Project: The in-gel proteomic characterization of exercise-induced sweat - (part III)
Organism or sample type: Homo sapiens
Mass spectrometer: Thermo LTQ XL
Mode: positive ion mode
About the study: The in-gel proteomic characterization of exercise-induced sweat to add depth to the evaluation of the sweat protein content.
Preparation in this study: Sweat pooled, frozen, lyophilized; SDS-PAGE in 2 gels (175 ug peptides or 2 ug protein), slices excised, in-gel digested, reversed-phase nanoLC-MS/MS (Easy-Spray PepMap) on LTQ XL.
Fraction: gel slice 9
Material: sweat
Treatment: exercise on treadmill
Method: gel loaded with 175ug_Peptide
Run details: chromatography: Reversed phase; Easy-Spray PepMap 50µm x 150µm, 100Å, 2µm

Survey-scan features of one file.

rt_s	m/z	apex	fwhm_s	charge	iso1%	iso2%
376	456.854	5.9e2	24	-	-	-
376	388.796	4.2e2	44	-	-	-
382	432.858	4.2e2	29	-	-	-
386	1521.927	5.8e2	33	-	-	-
386	442.845	4.3e2	31	-	-	-
386	353.873	3.9e2	33	-	-	-
386	372.837	3.9e2	23	-	-	-
402	361.032	4.6e2	30	-	-	-
405	354.886	3.2e2	15	-	-	-
408	1521.844	4.1e2	22	-	-	-
412	477.000	5.5e2	40	-	-	-
414	403.964	6.2e2	70	-	-	-
416	534.970	5.9e2	39	-	-	-
416	367.993	4.6e2	24	-	-	-
418	563.074	5.1e2	27	-	-	-
419	445.120	7.8e2	70	-	-	-
419	504.107	7.5e2	69	-	-	-
419	384.150	6.3e2	20	-	-	-
423	362.026	7.1e2	75	-	-	-
427	431.086	1.6e3	60	-	-	-
427	394.347	4.5e2	52	-	-	-
427	370.122	4.0e2	24	-	-	-
427	357.050	3.1e2	25	-	-	-
429	476.003	6.9e2	99	-	-	-
429	361.032	4.9e2	19	-	-	-
434	527.158	8.8e2	33	-	-	-
434	682.893	3.6e2	22	-	-	-
436	406.133	7.0e3	19	1	14	-
436	365.106	2.5e3	15	-	-	-
436	390.138	2.1e3	15	-	-	-
438	366.176	5.7e3	20	-	-	-
438	393.298	3.5e3	91	-	-	-
438	437.212	3.2e3	13	-	-	-
438	413.267	2.8e3	50	-	-	-
438	480.169	1.3e3	13	-	-	-
438	376.900	1.1e3	13	-	-	-
438	509.148	6.9e2	13	-	-	-
445	388.122	7.9e3	14	-	-	-
448	371.316	6.8e3	24	-	-	-
448	358.067	2.0e3	43	-	-	-
449	460.952	1.8e3	43	-	-	-
449	505.104	1.0e3	62	-	-	-
449	577.127	9.6e2	246	-	-	-
452	354.884	3.4e3	42	-	-	-
452	500.813	2.4e3	42	-	-	-
452	428.852	1.1e3	32	-	-	-
452	384.896	8.3e2	43	-	-	-
462	381.866	3.3e3	42	-	-	-
462	398.892	1.7e3	55	-	-	-
462	578.836	8.6e2	48	-	-	-
462	555.796	7.6e2	38	-	-	-
462	363.860	6.1e2	48	-	-	-
462	468.912	6.1e2	94	-	-	-
462	426.952	5.8e2	147	-	-	-
471	491.848	1.7e3	250	-	-	-
471	585.913	1.6e3	43	-	-	-
471	637.779	8.5e2	65	-	-	-
471	498.848	7.6e2	119	-	-	-
471	984.771	7.0e2	35	-	-	-
471	437.872	5.2e2	34	-	-	-
481	428.890	9.4e2	38	-	-	-
481	594.809	7.5e2	38	-	-	-
481	364.890	5.8e2	43	-	-	-
481	492.862	4.3e2	38	-	-	-
490	484.845	4.9e2	44	-	-	-
496	430.854	8.4e3	46	-	-	-
496	423.836	7.3e3	82	1	27	-
496	559.811	5.8e3	82	1	21	-
496	689.770	4.2e3	46	-	-	-
496	418.881	4.1e3	46	1	28	-
496	566.829	3.8e3	91	-	-	-
496	446.826	3.5e3	65	-	-	-
496	429.793	2.3e3	56	-	-	-
496	570.820	2.2e3	91	-	-	-
496	454.834	2.1e3	72	-	-	-
496	571.805	1.9e3	46	-	-	-
496	582.801	1.9e3	91	-	-	-
496	458.820	1.7e3	46	-	-	-
496	489.803	1.6e3	37	-	-	-
496	530.858	1.5e3	65	-	-	-
496	541.806	1.4e3	72	-	-	-
496	414.828	1.4e3	14	-	-	-
496	586.793	1.3e3	65	-	-	-
496	436.811	1.3e3	31	-	-	-
496	427.814	1.2e3	72	-	-	-
496	744.727	1.2e3	91	-	-	-
496	695.787	1.2e3	110	-	-	-
496	402.855	1.1e3	31	-	-	-
496	389.806	1.0e3	18	-	-	-
496	576.785	1.0e3	101	-	-	-
496	574.842	9.9e2	24	-	-	-
496	407.811	8.8e2	56	-	-	-
496	441.847	8.7e2	91	-	-	-
496	394.883	8.4e2	72	-	-	-
496	557.815	7.6e2	93	-	-	-
496	542.851	7.3e2	72	-	-	-
496	451.873	6.7e2	102	-	-	-
496	382.838	6.6e2	31	-	-	-
496	721.888	6.3e2	110	-	-	-
496	857.742	5.9e2	33	-	-	-
